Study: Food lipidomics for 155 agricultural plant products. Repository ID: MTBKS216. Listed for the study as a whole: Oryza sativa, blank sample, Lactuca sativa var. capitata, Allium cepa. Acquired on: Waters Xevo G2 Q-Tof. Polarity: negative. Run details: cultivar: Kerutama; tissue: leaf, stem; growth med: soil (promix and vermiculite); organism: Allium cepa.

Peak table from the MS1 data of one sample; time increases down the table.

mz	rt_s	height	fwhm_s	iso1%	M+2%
324.718	3	4.0e2	2	-	-
257.819	3	5.9e2	2	-	-
158.983	3	2.1e2	2	-	-
180.838	3	5.4e2	4	-	-
318.722	3	2.8e2	1	-	-
182.922	3	2.8e2	2	-	-
252.998	4	2.6e2	3	-	-
137.008	4	2.9e2	2	-	-
232.773	4	2.1e2	2	-	-
180.927	4	2.2e2	3	-	-
255.824	5	6.4e2	2	-	-
197.812	5	3.6e2	1	-	-
106.040	5	2.4e2	3	-	-
182.953	5	1.9e2	4	-	-
180.920	5	3.6e2	2	-	-
127.871	5	3.0e2	2	-	-
137.011	5	2.8e2	3	-	-
123.056	5	2.5e2	2	-	-
136.863	6	2.1e2	3	-	-
261.891	6	4.9e2	3	-	-
144.882	6	3.4e2	4	-	-
223.842	6	2.0e2	4	-	-
255.822	7	7.0e2	1	-	-
195.816	7	5.8e2	2	-	-
322.718	7	4.4e2	2	-	-
123.059	8	3.9e2	1	-	-
162.984	8	3.9e2	2	-	-
125.873	8	3.8e2	1	-	-
162.838	8	2.7e2	3	-	-
324.716	8	1.9e2	3	-	-
257.819	9	3.8e2	2	-	-
142.883	9	2.7e2	2	-	-
182.923	9	2.8e2	3	-	-
305.934	9	2.2e2	3	-	-
303.940	9	4.3e2	4	-	-
322.713	10	4.1e2	2	-	-
199.805	10	4.0e2	1	-	-
100.934	11	3.7e2	1	-	-
162.842	11	3.3e2	3	-	-
110.046	11	1.9e2	3	-	-
252.997	11	2.8e2	2	-	-
178.979	11	2.3e2	4	-	-
223.842	11	1.9e2	2	-	-
109.042	12	6.2e2	4	-	-
206.972	12	4.1e2	4	-	-
127.875	12	2.3e2	2	-	-
255.827	12	2.3e2	2	-	-
187.862	12	2.1e2	2	-	-
303.945	13	5.6e2	3	-	-
320.717	13	3.2e2	5	-	-
305.938	13	2.6e2	2	-	-
303.936	13	5.2e2	2	-	-
206.978	13	2.7e2	2	-	-
182.921	13	2.0e2	3	-	-
180.925	14	2.8e2	2	-	-
384.849	14	6.9e2	1	-	-
334.888	14	4.3e2	6	-	-
138.969	14	7.4e2	1	-	-
490.905	14	2.5e2	5	-	-
299.080	15	6.6e2	3	-	-
917.475	15	4.8e2	6	-	-
145.031	15	4.2e2	3	-	-
179.057	15	5.2e2	4	-	-
755.188	15	4.7e2	3	-	-
493.055	15	4.7e2	5	-	-
509.035	15	3.2e2	2	-	-
129.001	15	3.1e2	3	-	-
224.973	15	2.5e2	5	-	-
423.090	15	2.3e2	3	-	-
625.135	15	1.9e2	5	-	-
431.194	15	5.5e2	3	-	-
114.990	15	4.8e2	5	-	-
785.203	15	4.3e2	4	-	-
135.043	15	3.9e2	4	-	-
799.422	15	3.0e2	2	-	-
145.950	16	6.9e2	3	-	-
184.994	16	6.4e2	4	-	-
330.988	16	6.0e2	2	-	-
217.051	16	4.6e2	3	-	-
387.114	16	4.5e2	5	-	-
128.959	16	4.0e2	3	-	-
115.006	16	3.7e2	5	-	-
143.036	16	3.0e2	3	-	-
405.023	16	2.4e2	2	-	-
332.886	17	6.3e2	5	-	-
415.196	17	6.3e2	5	-	-
151.041	17	4.9e2	4	-	-
174.957	17	3.6e2	3	-	-
653.257	17	3.3e2	7	-	-
248.030	17	2.5e2	7	-	-
643.228	18	3.2e2	7	-	-
437.045	18	3.0e2	4	-	-
351.023	18	2.9e2	4	-	-
134.041	18	2.5e2	4	-	-
407.027	18	2.4e2	6	-	-
423.023	18	2.0e2	5	-	-
888.472	18	7.6e2	6	-	-
177.008	18	6.3e2	5	-	-
153.022	18	4.0e2	6	-	-
417.215	18	3.1e2	7	-	-
163.043	18	2.2e2	5	-	-
255.027	19	7.0e2	4	-	-
624.232	19	6.4e2	9	-	-
193.016	19	5.6e2	3	-	-
127.024	19	2.9e2	5	-	-
234.875	20	6.0e2	3	-	-
236.868	20	5.9e2	3	-	-
278.847	20	4.9e2	5	-	-
786.390	20	2.2e2	3	-	-
294.997	21	5.9e2	2	-	-
283.101	21	4.7e2	3	-	-
213.117	21	4.6e2	4	-	-
458.999	21	3.8e2	6	-	-
134.037	21	3.3e2	3	-	-
187.099	21	2.3e2	8	-	-
160.844	21	5.9e2	3	-	-
131.035	21	4.6e2	4	-	-
357.031	21	3.6e2	3	-	-
274.973	21	2.6e2	5	-	-
100.934	22	6.6e2	6	-	-
134.865	22	5.8e2	6	-	-
120.978	22	4.8e2	7	-	-
770.410	22	6.9e2	7	-	-
176.845	22	5.8e2	5	-	-
625.220	22	5.0e2	4	-	-
132.869	22	4.8e2	4	-	-
250.011	22	3.7e2	8	-	-
219.846	23	7.9e2	5	-	-
162.840	23	6.3e2	3	-	-
221.843	23	6.4e2	4	-	-
216.882	24	6.9e2	5	-	-
109.041	24	4.3e2	2	-	-
236.873	24	2.1e2	2	-	-
626.211	24	3.0e2	3	-	-
134.986	24	2.6e2	3	-	-
136.910	25	5.3e2	2	-	-
182.922	25	2.9e2	3	-	-
219.106	25	7.2e2	6	-	-
145.930	25	3.7e2	2	-	-
458.029	25	2.0e2	2	-	-
318.013	25	4.3e2	3	-	-
162.982	25	4.1e2	5	-	-
315.111	25	3.4e2	1	-	-
448.004	25	2.5e2	2	-	-
329.039	25	2.2e2	3	-	-
180.900	26	5.6e2	2	-	-
298.997	26	5.1e2	2	-	-
142.933	26	4.4e2	4	-	-
144.934	26	4.0e2	4	-	-
501.138	26	3.6e2	1	-	-
158.991	26	4.8e2	2	-	-
757.107	26	3.7e2	3	-	-
207.922	26	3.5e2	2	-	-
192.981	26	2.7e2	2	-	-
154.024	26	1.9e2	2	-	-
178.979	26	7.7e2	5	-	-
321.000	26	5.6e2	3	-	-
163.010	26	5.2e2	3	-	-
228.953	26	3.2e2	1	-	-
283.098	26	4.9e2	2	-	-
336.859	26	4.5e2	1	-	-
109.043	26	3.3e2	1	-	-
318.950	26	3.3e2	2	-	-
170.871	26	2.3e2	3	-	-
251.079	27	7.4e2	4	-	-
162.015	27	7.2e2	5	-	-
144.929	27	6.4e2	2	-	-
364.976	27	5.5e2	4	-	-
178.844	27	5.2e2	2	-	-
211.090	27	4.2e2	2	-	-
134.991	27	3.9e2	3	-	-
142.882	27	3.7e2	2	-	-
129.038	27	2.0e2	4	-	-
109.038	27	5.1e2	2	-	-
285.037	27	3.1e2	2	-	-
363.978	27	2.1e2	3	-	-
143.001	27	3.4e2	3	-	-
137.008	27	2.8e2	1	-	-
141.870	27	2.3e2	1	-	-
219.850	27	4.6e2	1	-	-
132.868	28	6.3e2	1	-	-
302.887	28	5.6e2	3	-	-
163.007	28	4.7e2	4	-	-
188.909	28	2.8e2	4	-	-
363.985	28	3.3e2	3	-	-
128.024	28	3.2e2	3	-	-
129.019	28	2.1e2	3	-	-
431.088	28	7.7e2	6	-	-
141.866	28	3.6e2	2	-	-
263.895	29	7.3e2	1	-	-
164.838	29	2.4e2	2	-	-
162.840	29	5.5e2	5	-	-
547.111	29	2.0e2	3	-	-
302.882	29	7.7e2	3	-	-
257.817	29	4.0e2	2	-	-
197.115	29	2.6e2	1	-	-
261.893	29	4.0e2	2	-	-
545.119	29	2.5e2	2	-	-
194.916	30	2.6e2	2	-	-
178.977	30	4.7e2	3	-	-
